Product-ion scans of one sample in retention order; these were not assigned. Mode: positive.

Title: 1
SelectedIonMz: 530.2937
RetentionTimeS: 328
# M/Z	Relative intensity
161.1346	5
196.0700	8
197.0309	2
198.0128	2
227.1301	2
234.1109	4
275.0953	2
294.0905	4
299.1014	2
312.0906	2
317.1139	7
360.1485	2
368.1770	6
396.1847	6
397.0897	2
398.1684	23
399.1401	6
410.1964	4
415.1714	36
416.1971	13
448.2330	3
449.1365	2
450.1781	3
466.1997	9
467.1821	5
476.1365	11
477.1540	5
484.2264	2
494.1791	73
495.1914	14
496.2000	4
510.1560	4
511.1702	5
512.1564	100
513.1418	23
514.1694	2
END

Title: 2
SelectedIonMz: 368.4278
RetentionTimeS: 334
# M/Z	Relative intensity
173.0502	9
185.0219	8
212.0923	72
213.0975	10
255.0151	9
262.0812	18
262.9777	12
275.1330	7
282.0749	83
283.1252	10
284.1634	31
285.1030	9
293.1279	15
296.2021	9
298.1002	44
299.1331	9
300.0836	100
301.0533	9
305.0187	8
311.1779	17
312.0599	30
313.2074	8
321.1450	10
322.1027	10
323.0548	23
326.0722	12
331.1820	9
339.0722	14
340.1827	9
341.0062	17
349.0858	22
349.2596	11
350.1674	53
350.9221	15
351.1596	35
352.1142	9
END

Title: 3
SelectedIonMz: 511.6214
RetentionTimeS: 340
# M/Z	Relative intensity
196.0468	7
199.0804	5
205.1123	6
215.1223	10
216.1111	10
217.0729	6
234.1018	48
235.1437	7
241.0297	10
243.0807	6
255.1068	8
271.1550	8
281.0595	6
289.0806	46
315.0823	54
316.0988	9
317.0924	10
326.1110	6
333.1423	12
354.0913	17
355.1548	5
394.1382	9
404.2234	5
436.1424	76
437.1357	24
438.1634	11
448.1434	6
449.1625	6
450.1563	9
466.1777	7
476.1357	42
477.1485	10
492.1486	22
493.1281	19
494.1265	100
495.1074	18
END

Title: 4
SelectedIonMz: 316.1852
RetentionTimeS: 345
# M/Z	Relative intensity
105.0876	30
105.9675	1
140.9906	2
155.0487	67
156.0215	7
166.0457	6
174.0147	2
194.0188	49
195.0179	3
197.0114	7
199.0453	4
201.9520	1
211.0242	3
217.1678	2
227.0128	2
232.0841	1
241.9774	2
244.0718	13
245.0532	6
251.9842	2
254.1139	1
257.0571	4
258.0520	8
259.0359	1
269.3342	1
270.0989	20
271.0673	4
272.1017	7
273.0593	27
274.0417	4
280.0573	2
284.8968	1
285.9761	2
288.0273	15
298.0083	100
299.0558	16
END

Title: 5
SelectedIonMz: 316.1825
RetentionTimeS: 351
# M/Z	Relative intensity
105.0766	25
141.0525	2
146.1488	3
155.0520	53
155.9714	2
166.1015	2
173.0406	2
174.0983	2
194.0206	40
195.0717	5
197.0073	5
211.1789	3
225.1378	3
226.1694	3
227.0417	3
241.1104	2
241.9823	2
243.0776	3
244.0523	13
245.0752	6
253.1059	3
255.1435	4
257.1261	10
258.0474	6
259.1346	2
269.2014	3
270.0218	11
271.1833	4
272.1243	8
273.0583	28
286.0395	4
288.0558	12
289.0565	4
297.1193	9
297.9995	100
299.0625	16
END

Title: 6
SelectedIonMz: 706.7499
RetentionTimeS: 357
# M/Z	Relative intensity
275.0334	3
293.0220	1
367.4398	1
370.1565	2
380.3489	2
388.1037	6
389.1038	3
398.3161	17
399.3347	6
404.1761	4
405.1350	3
406.1053	39
407.1063	7
422.0921	6
452.1180	2
454.1100	100
455.0782	5
526.8857	1
529.1475	1
560.3240	39
561.3335	19
562.3153	3
624.8344	1
626.9907	1
627.1826	1
643.0124	5
644.0502	4
645.0951	3
671.1721	1
675.0859	1
686.1185	1
687.1153	6
688.0119	2
688.2661	1
688.9981	2
690.1935	3
END

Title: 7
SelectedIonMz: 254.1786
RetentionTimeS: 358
# M/Z	Relative intensity
119.9909	3
132.0557	16
172.1157	5
178.2071	2
183.1780	1
197.9957	4
207.1782	5
208.1132	20
211.1159	2
220.0727	7
220.9958	2
223.9856	10
225.0387	4
226.0739	2
236.0402	100
237.0528	2
END

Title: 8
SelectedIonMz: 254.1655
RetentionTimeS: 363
# M/Z	Relative intensity
110.0826	3
119.0676	5
129.0488	3
132.0225	19
136.9907	3
159.0981	17
167.1455	3
169.0838	5
181.9593	8
191.1509	6
193.0584	15
195.2096	4
197.0697	11
198.0754	2
206.9908	3
208.0188	8
209.1075	14
210.1155	12
211.9279	2
212.1806	7
217.1217	14
218.0530	8
219.8220	8
220.0941	34
221.0713	4
224.1466	5
225.0220	10
226.0563	7
234.1456	2
235.1429	40
236.0242	100
249.0169	1
END

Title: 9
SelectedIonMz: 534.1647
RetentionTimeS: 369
# M/Z	Relative intensity
215.0974	10
241.0113	11
256.0804	34
297.0545	19
301.0826	9
305.1285	8
313.1319	100
314.1311	21
323.2457	10
336.0745	43
337.0725	9
339.1042	68
340.1135	10
354.1001	30
355.0778	8
357.0611	22
362.0514	5
376.1087	11
418.1380	29
419.1778	9
420.1199	33
421.1451	10
432.1284	7
434.0997	8
436.1615	20
437.1370	11
471.1935	22
472.1292	35
473.1775	11
489.1276	6
490.1583	17
491.2029	9
514.1526	6
515.1360	14
516.1271	37
517.1199	23
END

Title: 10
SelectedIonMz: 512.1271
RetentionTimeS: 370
# M/Z	Relative intensity
199.0587	3
215.1324	6
225.1874	4
227.1666	7
233.1929	15
234.1009	13
237.1227	3
243.1175	3
251.1918	10
253.1125	4
255.1414	8
261.0629	3
265.1543	5
271.2142	4
281.0859	15
283.1904	8
299.1136	15
300.0795	5
301.1260	4
317.0975	45
318.1358	10
379.1424	3
396.1265	10
443.1374	12
444.0911	3
450.1669	4
458.1811	5
461.1809	5
474.1373	3
475.1729	30
476.1487	40
477.1630	9
492.1541	7
493.1910	92
494.1623	100
495.1402	21
END

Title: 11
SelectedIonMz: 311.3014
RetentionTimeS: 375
# M/Z	Relative intensity
118.1051	1
120.0736	45
121.1136	21
122.0783	1
146.0396	1
161.0324	10
164.1372	38
165.1103	4
166.0694	1
175.0583	4
177.0752	2
190.0227	2
226.1550	2
252.1161	29
253.1082	4
265.1817	1
268.0719	5
280.0589	10
281.1292	2
283.1110	100
284.1104	12
END

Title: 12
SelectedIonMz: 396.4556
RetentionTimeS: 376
# M/Z	Relative intensity
121.0212	2
128.0471	2
135.0561	10
136.1788	2
137.0219	1
160.1781	3
163.0370	35
164.0868	5
181.1640	2
201.1260	1
216.0990	62
217.0845	4
218.1146	2
219.1794	3
232.0319	3
234.0640	100
235.0739	16
245.0706	3
254.1782	2
260.0217	2
262.9684	2
272.0505	2
282.1803	2
308.9907	3
321.9908	1
327.2408	2
334.1469	3
351.0062	2
353.0347	4
362.1087	2
364.2717	2
377.1506	5
377.7686	2
378.1208	70
379.1227	18
380.0564	2
END

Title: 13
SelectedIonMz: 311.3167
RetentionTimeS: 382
# M/Z	Relative intensity
117.0785	1
120.0674	44
121.0961	16
129.9903	2
132.0836	2
135.0300	2
146.0663	3
161.0627	15
164.1038	43
165.0746	1
166.0636	3
166.9906	1
175.1127	3
176.9372	2
189.0531	1
190.1309	2
213.2402	1
224.1074	1
226.1399	3
249.1795	1
252.1028	31
253.0921	7
267.9858	6
275.1537	1
280.0463	9
280.9432	2
281.1914	2
283.1005	100
284.1272	14
291.1668	2
291.9388	5
293.1748	3
298.1365	2
END

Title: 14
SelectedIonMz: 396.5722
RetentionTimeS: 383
# M/Z	Relative intensity
121.0777	2
163.0833	12
175.1375	2
207.1039	2
209.1142	4
216.0855	16
217.0231	6
218.9972	3
234.0452	30
235.1042	22
252.7432	2
253.0683	15
254.0514	2
274.1069	2
279.0289	2
317.1160	4
321.1180	2
335.0760	2
349.2281	2
349.9885	3
351.0269	3
352.1323	4
353.1516	5
354.2020	3
355.0668	2
359.1455	3
360.1081	2
361.0114	4
362.9503	2
364.1780	4
367.1119	2
368.0812	3
377.0877	5
378.1469	100
379.1200	10
380.0994	2
END

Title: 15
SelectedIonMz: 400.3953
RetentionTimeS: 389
# M/Z	Relative intensity
146.0232	9
158.0887	8
171.0549	4
172.1331	6
186.0832	8
194.1158	5
196.0696	3
197.0879	3
200.0857	23
201.0981	4
214.0982	55
215.1017	6
252.0417	4
269.0927	4
291.1714	4
298.1304	7
308.1163	5
309.1395	4
313.2596	3
314.1306	29
315.1410	9
326.1454	27
327.0988	6
332.1234	68
332.8561	4
333.1399	14
336.1078	10
337.1422	19
338.1137	4
354.1547	21
355.1515	13
364.1945	100
365.1701	25
366.1949	3
382.1650	75
383.1581	17
END

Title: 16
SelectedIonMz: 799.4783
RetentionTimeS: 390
# M/Z	Relative intensity
227.0841	4
252.1782	4
253.0217	3
268.0092	5
286.1387	8
291.0532	4
296.0930	2
296.8968	2
298.0667	2
308.1576	4
313.2454	2
314.1145	17
325.9864	5
326.7716	2
329.8754	4
331.8682	6
332.1200	28
336.1149	2
337.1469	3
354.2297	15
355.3029	7
364.2319	22
365.1306	7
382.2782	10
397.0842	9
399.0530	5
399.3117	6
400.2063	100
401.1740	26
470.0842	2
529.0847	2
536.1162	2
661.9333	5
764.3971	2
779.0146	4
781.1551	2
END

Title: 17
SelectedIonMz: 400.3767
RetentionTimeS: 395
# M/Z	Relative intensity
172.0914	7
186.1489	8
194.0626	8
200.1327	21
207.0321	26
208.0591	6
214.1411	39
215.1285	11
221.0325	10
235.0576	100
236.0497	18
298.1545	6
311.1034	60
312.1132	11
313.1137	9
314.1413	30
316.0926	9
321.0517	25
326.1419	28
332.1587	55
333.1247	8
334.1508	48
335.0979	20
336.2062	10
337.1354	10
339.0821	17
352.0967	8
353.0944	7
354.2014	24
355.1161	12
364.1524	91
365.1833	16
380.0779	19
381.1000	29
382.1645	82
383.1111	14
END

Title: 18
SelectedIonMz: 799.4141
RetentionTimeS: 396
# M/Z	Relative intensity
298.1222	8
314.0092	6
315.1161	7
323.1132	6
332.1668	24
364.0928	13
365.1868	12
382.1697	7
383.1592	10
398.1513	5
400.1653	96
401.1861	100
402.0103	7
402.2691	6
403.0754	9
404.1734	8
419.1021	26
707.0897	5
736.1341	9
751.1055	19
751.5209	5
752.0992	15
753.1782	10
754.1965	7
761.1271	9
762.1774	8
763.1522	10
764.1813	6
765.0997	7
766.1547	9
779.1118	37
779.3434	22
780.1915	39
781.1136	30
781.8564	9
782.2001	19
END

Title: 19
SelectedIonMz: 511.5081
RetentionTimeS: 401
# M/Z	Relative intensity
219.1323	11
220.1308	4
234.1297	1
247.1429	13
248.1386	3
265.1263	100
266.1282	13
267.1393	2
349.1380	10
350.1514	3
394.1358	29
394.8923	1
395.1810	5
412.1363	7
464.9604	1
465.1962	3
466.1713	1
476.1940	2
493.2244	8
493.7859	1
494.1472	5
495.0937	1
END

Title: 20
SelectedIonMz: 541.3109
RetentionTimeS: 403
# M/Z	Relative intensity
219.1704	8
220.1412	2
224.0363	2
234.0972	3
247.1102	10
248.1335	4
265.1636	2
295.1451	22
296.1246	2
301.1673	8
315.0978	5
343.0796	10
344.0947	2
345.6979	2
346.1810	24
347.1821	7
350.1267	2
394.1587	16
395.1241	3
397.1222	9
398.1248	3
424.0955	2
442.1478	100
443.1195	28
444.1499	3
470.1920	3
496.1769	20
497.2478	15
498.2905	3
506.1491	11
507.1442	2
513.2015	61
514.1753	18
515.2605	2
524.0131	2
525.2034	2
END

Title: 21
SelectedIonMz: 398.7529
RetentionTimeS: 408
# M/Z	Relative intensity
115.1241	17
121.1280	20
142.0480	32
144.0533	11
152.1782	13
157.1046	56
159.1451	39
161.0524	12
168.8968	12
170.9951	23
172.1598	13
183.0640	12
197.1651	30
199.2373	24
234.1021	16
253.1688	100
268.2106	12
271.1942	19
291.1469	14
306.8997	14
326.1824	23
327.2729	64
328.1512	16
332.2052	14
339.2657	26
354.2375	16
355.0992	12
364.1957	17
379.2086	14
380.1058	19
380.3436	14
381.1244	59
381.4010	15
382.2369	65
383.2061	37
383.4243	34
END

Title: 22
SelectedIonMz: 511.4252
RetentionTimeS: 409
# M/Z	Relative intensity
159.1571	4
202.0246	6
219.1472	19
220.1392	6
234.1137	5
247.1328	27
248.1935	3
259.0950	5
265.1144	100
266.1525	10
292.9772	8
295.1038	4
301.1876	15
346.1461	35
349.1204	5
350.1188	4
364.1094	3
394.1546	13
395.0957	6
396.0432	5
412.2077	9
450.2023	3
454.0846	3
457.1317	5
458.1217	6
465.2204	3
475.1747	9
476.1580	17
477.1340	7
478.1104	3
483.0923	10
492.1371	9
493.1277	19
493.3713	3
494.0796	19
495.0798	11
END

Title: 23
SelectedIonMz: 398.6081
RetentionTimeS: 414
# M/Z	Relative intensity
131.1284	11
133.0057	10
135.0732	12
145.1006	15
157.0892	43
159.1458	21
171.1060	16
173.1415	11
197.1258	11
217.0893	27
234.1657	27
235.0243	14
253.1637	13
255.1912	12
286.0328	20
301.0341	10
311.0765	18
327.2142	36
328.2523	17
329.1017	14
330.2359	12
333.0562	26
339.0263	11
350.8409	11
353.0820	13
361.1115	17
362.1781	15
363.1167	11
366.1655	24
379.1122	100
379.6560	12
380.0759	86
381.0834	25
382.2343	21
383.3676	21
384.3033	10
END

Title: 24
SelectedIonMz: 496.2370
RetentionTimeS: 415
# M/Z	Relative intensity
150.1230	2
171.1478	2
196.1283	6
199.0974	5
227.1448	6
232.0710	3
233.2093	1
234.1352	7
235.0967	5
245.1151	10
246.0745	2
250.1340	3
255.0903	2
257.1018	5
261.0929	3
265.1478	3
283.1973	4
301.1212	4
302.1300	2
344.1113	3
354.0716	2
372.1050	3
432.1859	3
433.1919	3
434.2011	3
450.1940	6
451.2169	3
458.1954	11
459.1790	4
460.1377	12
461.1441	7
462.1066	2
476.1932	34
477.2186	12
478.1720	100
479.1519	33
END

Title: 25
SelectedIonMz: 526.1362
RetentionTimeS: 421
# M/Z	Relative intensity
187.1780	3
216.1028	11
234.0935	17
235.0597	5
245.0811	3
250.1117	4
251.0535	2
261.0115	3
265.0900	6
275.1642	3
279.0908	7
291.1195	2
292.9937	17
294.0655	4
300.1518	2
326.0344	3
378.2033	4
394.2276	4
396.1007	3
407.1461	2
408.0504	4
422.1818	2
426.1138	5
434.2108	13
435.2144	4
452.0430	2
463.1483	2
481.1798	3
490.1653	3
491.1612	4
497.2661	3
506.1378	9
507.1890	13
508.2442	11
509.1865	100
510.1476	32
END

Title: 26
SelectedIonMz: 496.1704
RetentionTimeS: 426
# M/Z	Relative intensity
150.1156	2
183.1607	1
185.1491	1
196.1118	4
199.0958	1
217.1042	1
227.0950	4
232.1401	1
234.0270	1
239.1788	1
245.1269	5
265.0782	2
283.1332	5
301.1494	3
372.0937	1
432.1819	4
433.1676	1
434.2214	1
450.2314	4
451.1861	2
458.1759	2
460.1911	14
461.2076	4
476.1935	8
477.2645	4
478.1790	100
479.1511	29
END

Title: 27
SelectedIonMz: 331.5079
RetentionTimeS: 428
# M/Z	Relative intensity
121.0942	4
125.0309	3
136.0833	14
161.0399	2
162.0072	4
175.1663	3
185.0166	3
188.0531	2
203.0633	5
211.1219	6
215.1215	6
218.1082	3
220.1578	5
223.0889	3
227.1447	3
229.0265	2
239.1216	5
240.2093	3
240.9279	5
241.1927	3
242.0645	4
243.0531	3
257.2099	7
260.2808	3
267.2526	3
269.1042	4
270.1157	3
271.0982	5
285.1637	100
286.2283	16
289.0941	3
294.0475	6
295.0488	6
303.1495	6
312.1219	15
313.1783	13
END

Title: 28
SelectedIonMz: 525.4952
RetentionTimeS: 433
# M/Z	Relative intensity
215.1126	3
234.0932	9
247.1176	9
260.9502	3
267.8970	4
274.0486	69
275.0540	14
279.1524	4
290.0978	3
293.0186	3
299.0309	4
300.0389	5
301.1428	4
327.1245	5
333.1691	5
345.8654	7
346.1641	25
347.1420	3
378.1390	20
381.1137	19
382.1711	4
406.0906	5
425.2614	7
426.1322	100
427.1499	19
428.1296	4
454.1602	7
455.1051	9
480.2584	30
481.1992	10
497.2166	100
498.1845	35
499.0292	18
506.1679	3
508.1706	8
509.1660	6
END

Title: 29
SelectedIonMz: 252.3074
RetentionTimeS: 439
# M/Z	Relative intensity
127.1013	7
128.1571	11
139.0235	8
149.1170	7
151.1053	10
160.0844	10
160.9661	6
165.0846	5
168.1156	11
171.1776	8
177.0705	5
179.0845	8
191.0176	5
191.2456	6
197.2087	5
204.0844	6
206.0862	6
207.0531	14
209.0258	8
223.1094	5
232.0651	30
233.0881	60
234.0242	6
235.0842	12
237.0544	100
END

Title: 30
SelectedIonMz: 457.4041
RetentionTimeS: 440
# M/Z	Relative intensity
219.0442	1
261.1576	100
262.1672	19
263.1622	1
279.1442	2
413.2194	96
414.2247	24
415.2299	4
439.2495	6
440.1163	2
441.1501	2
END

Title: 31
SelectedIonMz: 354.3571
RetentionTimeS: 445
# M/Z	Relative intensity
130.0914	4
132.1058	1
144.1121	12
145.1469	3
170.1474	1
183.1677	1
198.0815	100
199.0952	11
200.0864	3
238.1298	1
270.0807	1
284.1683	3
286.1262	94
287.1178	21
297.7373	1
298.1126	76
299.0913	15
335.2521	1
END

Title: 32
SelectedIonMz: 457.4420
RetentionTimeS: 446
# M/Z	Relative intensity
131.0372	3
147.0337	3
149.0736	4
173.0534	3
177.0819	5
185.1776	4
187.0471	5
189.0325	4
197.0186	3
205.0712	3
215.1322	10
231.1543	3
233.0999	12
247.1524	3
256.0751	10
261.1275	100
262.1664	19
263.1057	5
265.1918	5
315.0836	3
316.9532	4
349.1015	3
352.0652	7
353.1345	5
403.2645	4
410.0233	4
411.2444	3
413.2604	96
414.2528	24
420.9466	3
425.1176	10
427.1512	13
439.1944	30
440.0350	6
440.7998	3
441.2809	8
END

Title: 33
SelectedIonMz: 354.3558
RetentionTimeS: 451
# M/Z	Relative intensity
130.1040	4
142.0838	1
144.0979	9
155.0832	1
168.0271	1
169.0001	4
179.0836	1
183.9271	1
187.0959	3
189.0488	3
198.1075	100
199.1580	4
200.1320	4
214.9700	1
216.2091	2
228.9908	2
238.0813	4
240.9943	2
242.0389	2
256.0531	2
280.9906	1
284.1661	6
286.0937	62
287.0134	11
292.1155	1
295.1663	1
297.0988	2
298.0637	63
299.1116	5
306.9960	1
309.0742	2
318.0528	2
335.1034	10
335.2818	3
336.1087	3
336.9539	1
END

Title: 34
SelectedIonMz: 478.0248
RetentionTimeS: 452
# M/Z	Relative intensity
143.0941	4
171.1041	10
185.1146	4
199.0543	16
200.1129	5
201.1482	12
210.0744	8
212.0412	3
216.0516	13
217.0769	6
227.0503	41
233.1129	16
234.0694	64
235.1800	4
245.0758	43
246.0892	6
251.1102	3
265.1741	8
283.1899	11
326.1176	5
345.0877	20
415.1314	4
416.1957	4
418.1180	5
426.8617	4
427.1087	5
434.1784	11
441.0694	3
442.1309	30
443.2835	5
458.0657	5
458.3615	4
458.7582	9
459.1844	75
460.1663	100
461.1736	21
END

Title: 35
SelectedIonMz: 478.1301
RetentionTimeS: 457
# M/Z	Relative intensity
157.1751	5
159.0872	8
171.1654	17
183.1064	6
185.0842	22
186.0686	4
199.1092	23
200.1757	4
201.0899	18
202.1144	4
209.1237	6
216.0957	16
217.1556	10
227.1192	46
228.1378	9
233.1268	13
234.0933	80
235.1134	10
245.0931	82
246.0948	10
251.1920	8
265.0940	8
283.1561	8
314.1015	6
345.1320	13
414.2452	4
416.1837	17
427.2563	7
434.1999	13
435.1571	4
441.1836	4
442.1620	45
443.1636	9
459.1870	100
460.1503	95
461.1776	26
END

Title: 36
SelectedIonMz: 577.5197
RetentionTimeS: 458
# M/Z	Relative intensity
211.0968	5
227.1006	5
234.9732	3
298.3536	3
317.9285	3
338.1415	17
339.2131	6
350.1890	4
373.1926	76
374.1660	16
380.3275	5
418.2449	3
442.0800	3
459.2391	4
460.1808	7
461.0733	8
466.1091	3
469.1003	4
478.0071	16
478.7426	3
487.0777	20
488.1253	10
498.0273	3
506.5975	3
507.0301	21
508.0226	7
513.0270	3
529.5275	3
529.9865	9
531.0386	100
532.0569	30
533.1082	11
544.1703	23
558.1647	16
559.2189	11
560.1856	12
END

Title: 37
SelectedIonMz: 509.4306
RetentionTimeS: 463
# M/Z	Relative intensity
219.1402	3
233.0715	3
234.1644	2
235.0429	2
247.1168	4
283.1280	7
301.1840	8
302.1559	3
311.1056	4
312.1061	3
317.1217	3
346.1491	27
347.2289	6
362.1925	11
363.2053	3
365.1311	9
367.0851	3
378.1085	5
390.1993	3
406.0238	2
410.1375	80
411.1119	20
412.1503	3
438.0748	6
438.2593	3
439.1624	2
458.9746	5
464.2111	22
465.2177	6
481.2170	100
482.2393	31
483.0996	2
489.1581	2
490.2527	4
491.2586	4
492.1685	3
END

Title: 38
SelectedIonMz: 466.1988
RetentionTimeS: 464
# M/Z	Relative intensity
185.1784	3
220.1474	3
246.0311	4
291.9924	3
295.9633	4
298.0554	14
310.0763	48
311.1192	10
320.0624	3
322.0504	4
324.0752	94
325.1329	14
326.1207	3
336.0870	4
350.1592	7
376.1508	7
379.1680	4
389.0935	3
391.2251	3
398.0271	4
403.1626	3
416.1540	16
417.1481	6
422.1381	3
430.1976	16
431.2465	3
432.1267	4
434.2360	3
435.1604	7
436.1764	3
446.2091	7
447.1528	18
448.1956	100
449.0929	19
449.2872	8
450.2575	6
END

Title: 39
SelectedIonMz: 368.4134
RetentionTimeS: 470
# M/Z	Relative intensity
130.0662	3
144.0803	10
145.1687	1
170.0703	1
183.1747	2
196.0653	2
198.1104	69
199.1275	11
200.1332	7
238.1093	3
298.0571	2
300.1234	100
301.1306	13
312.1248	48
313.1037	10
END

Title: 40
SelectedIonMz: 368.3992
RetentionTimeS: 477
# M/Z	Relative intensity
130.1100	7
144.0784	12
169.0325	1
183.1222	3
198.1412	88
199.1295	13
200.0771	4
238.0873	1
298.1569	2
300.1215	100
301.1528	19
311.7000	1
312.1363	59
313.1196	11
END

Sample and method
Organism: Fungi
Acquired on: amaZon X
Preparation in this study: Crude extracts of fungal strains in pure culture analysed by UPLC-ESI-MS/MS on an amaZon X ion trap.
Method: UPLC-ESI-MS/MS, amaZon X
Setting: root endosphere isolate
Material: crude extract of pure fungal culture
Title: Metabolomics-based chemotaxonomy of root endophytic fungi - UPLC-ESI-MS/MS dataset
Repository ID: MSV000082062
